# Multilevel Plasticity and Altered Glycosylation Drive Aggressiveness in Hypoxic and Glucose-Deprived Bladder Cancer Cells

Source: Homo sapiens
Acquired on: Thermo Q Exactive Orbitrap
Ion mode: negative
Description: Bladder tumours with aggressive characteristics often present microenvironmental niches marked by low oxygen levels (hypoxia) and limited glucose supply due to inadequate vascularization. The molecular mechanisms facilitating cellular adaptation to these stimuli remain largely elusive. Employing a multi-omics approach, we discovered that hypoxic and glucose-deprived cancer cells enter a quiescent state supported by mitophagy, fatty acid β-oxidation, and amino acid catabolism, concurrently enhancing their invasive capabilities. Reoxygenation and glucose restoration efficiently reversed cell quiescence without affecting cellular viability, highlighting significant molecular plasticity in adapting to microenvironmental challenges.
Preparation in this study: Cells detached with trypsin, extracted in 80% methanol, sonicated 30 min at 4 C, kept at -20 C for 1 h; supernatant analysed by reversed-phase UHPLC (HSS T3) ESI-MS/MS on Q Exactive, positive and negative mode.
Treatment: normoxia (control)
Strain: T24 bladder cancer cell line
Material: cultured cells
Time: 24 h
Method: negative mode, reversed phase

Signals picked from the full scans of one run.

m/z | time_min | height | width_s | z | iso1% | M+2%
569.2491 | 5.45 | 1.8e5 | 9 | - | - | -
238.8587 | 5.45 | 1.7e5 | 10 | - | - | -
202.9610 | 5.45 | 1.7e5 | 77 | - | - | -
590.2550 | 5.45 | 1.7e5 | 8 | - | - | -
682.2172 | 5.45 | 1.7e5 | 7 | - | - | -
248.8877 | 5.45 | 1.6e5 | 12 | - | - | -
331.5656 | 5.45 | 1.3e5 | 5 | - | - | -
240.8558 | 5.45 | 1.2e5 | 14 | - | - | -
680.1835 | 5.45 | 1.2e5 | 7 | - | - | -
151.8964 | 5.45 | 1.2e5 | 261 | - | - | -
744.1871 | 5.45 | 1.1e5 | 7 | - | - | -
134.8744 | 5.45 | 1.1e5 | 244 | - | - | -
296.9825 | 5.45 | 1.0e5 | 18 | - | - | -
154.9737 | 5.45 | 1.0e5 | 41 | - | - | -
161.9330 | 5.45 | 9.4e4 | 181 | - | - | -
178.8803 | 5.45 | 7.8e4 | 21 | - | - | -
134.0465 | 5.45 | 6.5e4 | 22 | - | - | -
283.2651 | 5.45 | 5.7e4 | 10 | - | - | -
265.8781 | 5.47 | 4.5e5 | 14 | - | - | -
195.8943 | 5.47 | 3.9e5 | 279 | - | - | -
536.2313 | 5.47 | 3.5e5 | 8 | 1 | 22 | -
556.1998 | 5.47 | 2.4e5 | 8 | - | - | -
292.8980 | 5.47 | 2.2e5 | 12 | - | - | -
205.9235 | 5.47 | 1.9e5 | 257 | - | - | -
151.9041 | 5.47 | 1.9e5 | 220 | - | - | -
542.2284 | 5.47 | 1.8e5 | 8 | - | - | -
582.2003 | 5.47 | 1.6e5 | 5 | - | - | -
591.1562 | 5.47 | 1.5e5 | 7 | - | - | -
199.1700 | 5.47 | 1.3e5 | 8 | - | - | -
124.8850 | 5.47 | 1.2e5 | 37 | - | - | -
729.1294 | 5.47 | 9.9e4 | 8 | - | - | -
325.1666 | 5.47 | 9.1e4 | 5 | - | - | -
121.9059 | 5.47 | 8.5e4 | 146 | - | - | -
80.9738 | 5.47 | 8.3e4 | 64 | - | - | -
159.0658 | 5.47 | 7.1e4 | 47 | - | - | -
101.9240 | 5.47 | 6.8e4 | 63 | - | - | -
230.9866 | 5.49 | 2.9e5 | 9 | - | - | -
373.0976 | 5.49 | 2.9e5 | 17 | - | - | -
223.0287 | 5.49 | 2.9e5 | 8 | - | - | -
327.0349 | 5.49 | 1.9e5 | 5 | - | - | -
405.0127 | 5.49 | 1.6e5 | 5 | - | - | -
240.0591 | 5.49 | 1.5e5 | 7 | - | - | -
329.0306 | 5.49 | 1.4e5 | 5 | - | - | -
241.0571 | 5.49 | 1.4e5 | 5 | - | - | -
340.9888 | 5.49 | 1.2e5 | 7 | - | - | -
318.7994 | 5.49 | 1.1e5 | 251 | - | - | -
431.2305 | 5.49 | 8.7e4 | 8 | - | - | -
108.9878 | 5.49 | 7.6e4 | 13 | - | - | -
180.8619 | 5.49 | 7.3e4 | 7 | - | - | -
169.9071 | 5.49 | 7.0e4 | 25 | - | - | -
142.8753 | 5.49 | 6.9e4 | 5 | - | - | -
145.8616 | 5.51 | 2.5e5 | 222 | - | - | -
357.9792 | 5.51 | 2.0e5 | 9 | - | - | -
338.9855 | 5.51 | 9.8e4 | 7 | - | - | -
134.9138 | 5.51 | 9.1e4 | 264 | - | - | -
186.8976 | 5.54 | 6.5e5 | 311 | - | - | -
162.9314 | 5.54 | 2.1e5 | 338 | - | - | -
166.8914 | 5.54 | 1.9e5 | 281 | - | - | -
139.8721 | 5.54 | 1.8e5 | 317 | - | - | -
102.9224 | 5.54 | 1.6e5 | 300 | - | - | -
188.8946 | 5.56 | 2.0e5 | 303 | - | - | -
308.7706 | 5.56 | 9.4e4 | 246 | - | - | -
176.9690 | 5.56 | 7.4e4 | 17 | - | - | -
289.7965 | 5.58 | 1.1e5 | 68 | - | - | -
296.8314 | 5.58 | 8.3e4 | 7 | - | - | -
178.9235 | 5.58 | 7.1e4 | 30 | - | - | -
146.0241 | 5.58 | 7.1e4 | 29 | - | - | -
256.8391 | 5.58 | 6.9e4 | 46 | - | - | -
185.0819 | 5.60 | 8.7e4 | 54 | - | - | -
252.9042 | 5.60 | 8.3e4 | 53 | - | - | -
226.9278 | 5.60 | 7.9e4 | 20 | - | - | -
369.8429 | 5.60 | 7.1e4 | 45 | - | - | -
245.9509 | 5.60 | 7.0e4 | 22 | - | - | -
236.9691 | 5.60 | 5.6e4 | 13 | - | - | -
253.1453 | 5.62 | 3.6e5 | 8 | - | - | -
159.9789 | 5.62 | 3.2e5 | 395 | - | - | -
197.0204 | 5.62 | 1.8e5 | 7 | - | - | -
174.9637 | 5.62 | 1.2e5 | 136 | - | - | -
180.9126 | 5.62 | 9.4e4 | 87 | - | - | -
174.8943 | 5.62 | 9.3e4 | 171 | - | - | -
240.8797 | 5.62 | 8.4e4 | 34 | - | - | -
167.9314 | 5.62 | 7.9e4 | 8 | - | - | -
103.0391 | 5.62 | 6.2e4 | 7 | - | - | -
388.8753 | 5.65 | 2.6e5 | 66 | - | - | -
176.9615 | 5.65 | 2.0e5 | 18 | - | - | -
255.1610 | 5.65 | 1.6e5 | 9 | - | - | -
449.8491 | 5.65 | 8.9e4 | 61 | - | - | -
276.8976 | 5.65 | 8.3e4 | 63 | - | - | -
318.9074 | 5.65 | 7.9e4 | 11 | - | - | -
267.8987 | 5.65 | 7.6e4 | 20 | - | - | -
173.9572 | 5.65 | 6.2e4 | 21 | - | - | -
296.8407 | 5.65 | 6.0e4 | 13 | - | - | -
222.8745 | 5.65 | 5.4e4 | 10 | - | - | -
174.9704 | 5.67 | 1.5e5 | 12 | - | - | -
456.7894 | 5.67 | 1.3e5 | 65 | - | - | -
214.8994 | 5.67 | 1.2e5 | 14 | - | - | -
370.8397 | 5.67 | 7.2e4 | 33 | - | - | -
328.8369 | 5.67 | 6.2e4 | 18 | - | - | -
387.8429 | 5.67 | 5.3e4 | 8 | - | - | -
370.8701 | 5.69 | 5.7e5 | 113 | - | - | -
94.9940 | 5.69 | 1.4e5 | 7 | - | - | -
174.9427 | 5.71 | 1.7e5 | 13 | - | - | -
214.8621 | 5.71 | 1.3e5 | 16 | - | - | -
187.8464 | 5.71 | 1.2e5 | 21 | - | - | -
226.9706 | 5.71 | 1.2e5 | 380 | - | - | -
405.8655 | 5.71 | 1.1e5 | 65 | - | - | -
190.9135 | 5.71 | 8.2e4 | 9 | - | - | -
216.8853 | 5.71 | 8.1e4 | 94 | - | - | -
146.9280 | 5.71 | 8.0e4 | 9 | - | - | -
308.9081 | 5.71 | 7.6e4 | 11 | - | - | -
80.9738 | 5.71 | 6.7e4 | 21 | - | - | -
264.8746 | 5.71 | 6.5e4 | 20 | - | - | -
324.8799 | 5.71 | 6.4e4 | 25 | - | - | -
187.1339 | 5.73 | 7.0e5 | 8 | - | - | -
187.8729 | 5.73 | 1.3e5 | 32 | - | - | -
326.8519 | 5.73 | 9.8e4 | 63 | - | - | -
378.8464 | 5.73 | 8.1e4 | 62 | - | - | -
403.8325 | 5.73 | 7.8e4 | 63 | - | - | -
168.9312 | 5.73 | 7.2e4 | 20 | - | - | -
310.9319 | 5.73 | 6.8e4 | 61 | - | - | -
316.8705 | 5.73 | 6.5e4 | 46 | - | - | -
214.8947 | 5.73 | 6.3e4 | 5 | - | - | -
454.8223 | 5.75 | 1.1e5 | 231 | - | - | -
438.8579 | 5.75 | 9.2e4 | 62 | - | - | -
408.7900 | 5.75 | 7.2e4 | 26 | - | - | -
372.9895 | 5.75 | 7.0e4 | 16 | - | - | -
353.8712 | 5.75 | 6.9e4 | 61 | - | - | -
235.9728 | 5.75 | 5.9e4 | 8 | - | - | -
292.8915 | 5.78 | 1.2e5 | 107 | - | - | -
214.8694 | 5.78 | 9.1e4 | 116 | - | - | -
175.0177 | 5.78 | 8.6e4 | 149 | - | - | -
375.8169 | 5.78 | 8.0e4 | 62 | - | - | -
190.9353 | 5.78 | 7.3e4 | 55 | - | - | -
482.8121 | 5.78 | 5.8e4 | 20 | - | - | -
215.1655 | 5.80 | 1.9e5 | 8 | - | - | -
213.1498 | 5.80 | 9.9e4 | 53 | - | - | -
214.9646 | 5.80 | 6.7e4 | 84 | - | - | -
180.9230 | 5.80 | 6.0e4 | 20 | - | - | -
99.0078 | 5.80 | 5.9e4 | 18 | - | - | -
169.9684 | 5.80 | 4.9e4 | 11 | - | - | -
143.1072 | 5.82 | 6.6e5 | 437 | - | - | -
273.0667 | 5.82 | 3.6e5 | 8 | - | - | -
289.0390 | 5.82 | 3.4e5 | 8 | - | - | -
251.1660 | 5.82 | 2.6e5 | 8 | - | - | -
418.9972 | 5.82 | 1.5e5 | 7 | - | - | -
155.0264 | 5.82 | 1.2e5 | 316 | - | - | -
187.8765 | 5.82 | 9.0e4 | 17 | - | - | -
403.0253 | 5.82 | 8.6e4 | 5 | - | - | -
242.9163 | 5.82 | 7.0e4 | 20 | - | - | -
197.9636 | 5.82 | 6.2e4 | 14 | - | - | -
125.8833 | 5.82 | 6.0e4 | 12 | - | - | -
335.8824 | 5.82 | 5.8e4 | 11 | - | - | -
174.9673 | 5.84 | 1.5e5 | 20 | - | - | -
214.8974 | 5.84 | 1.2e5 | 8 | - | - | -
190.9432 | 5.84 | 6.2e4 | 7 | - | - | -
283.2653 | 5.84 | 5.6e4 | 9 | - | - | -
299.8361 | 5.84 | 4.9e4 | 21 | - | - | -
324.8647 | 5.89 | 1.3e5 | 50 | - | - | -
137.9095 | 5.89 | 9.9e4 | 391 | - | - | -
329.8456 | 5.89 | 9.1e4 | 59 | - | - | -
187.8426 | 5.89 | 6.0e4 | 12 | - | - | -
313.8216 | 5.89 | 5.4e4 | 13 | - | - | -
176.9616 | 5.91 | 1.7e5 | 12 | - | - | -
518.8334 | 5.91 | 9.4e4 | 59 | - | - | -
296.8313 | 5.93 | 7.9e4 | 29 | - | - | -
178.9201 | 5.93 | 7.8e4 | 100 | - | - | -
201.1132 | 5.93 | 7.5e4 | 5 | - | - | -
455.7926 | 5.93 | 6.5e4 | 20 | - | - | -
195.8741 | 5.93 | 6.2e4 | 103 | - | - | -
241.1452 | 5.95 | 3.3e5 | 11 | - | - | -
220.8964 | 5.95 | 2.9e5 | 210 | - | - | -
279.1611 | 5.95 | 9.7e4 | 9 | - | - | -
214.8909 | 5.95 | 9.6e4 | 14 | - | - | -
418.8961 | 5.95 | 9.4e4 | 149 | - | - | -
320.9030 | 5.95 | 9.3e4 | 253 | - | - | -
322.8919 | 5.95 | 8.3e4 | 70 | - | - | -
305.9107 | 5.95 | 5.9e4 | 26 | - | - | -
237.8869 | 5.97 | 4.2e5 | 127 | - | - | -
469.3663 | 5.97 | 1.8e5 | 5 | - | - | -
309.1720 | 5.97 | 1.5e5 | 7 | - | - | -
201.1497 | 5.97 | 1.2e5 | 18 | - | - | -
464.8234 | 5.97 | 7.8e4 | 42 | - | - | -
192.9100 | 5.97 | 6.8e4 | 26 | - | - | -
176.9061 | 5.97 | 6.1e4 | 11 | - | - | -
148.9424 | 5.97 | 6.0e4 | 24 | - | - | -
127.8806 | 5.97 | 5.6e4 | 30 | - | - | -
362.8752 | 5.97 | 5.6e4 | 21 | - | - | -
313.2145 | 6.00 | 3.3e5 | 7 | - | - | -
277.9157 | 6.00 | 7.9e4 | 71 | - | - | -
129.0186 | 6.00 | 5.9e4 | 12 | - | - | -
172.9577 | 6.02 | 5.5e5 | 450 | - | - | -
114.9878 | 6.02 | 2.4e5 | 334 | - | - | -
199.1340 | 6.02 | 1.5e5 | 12 | - | - | -
313.2396 | 6.02 | 9.8e4 | 15 | - | - | -
498.2857 | 6.02 | 9.7e4 | 5 | - | - | -
219.1757 | 6.02 | 8.6e4 | 348 | - | - | -
177.0919 | 6.02 | 7.6e4 | 5 | - | - | -
75.0076 | 6.02 | 7.4e4 | 75 | - | - | -
249.1541 | 6.02 | 5.1e4 | 13 | - | - | -
183.9140 | 6.04 | 2.0e5 | 405 | - | - | -
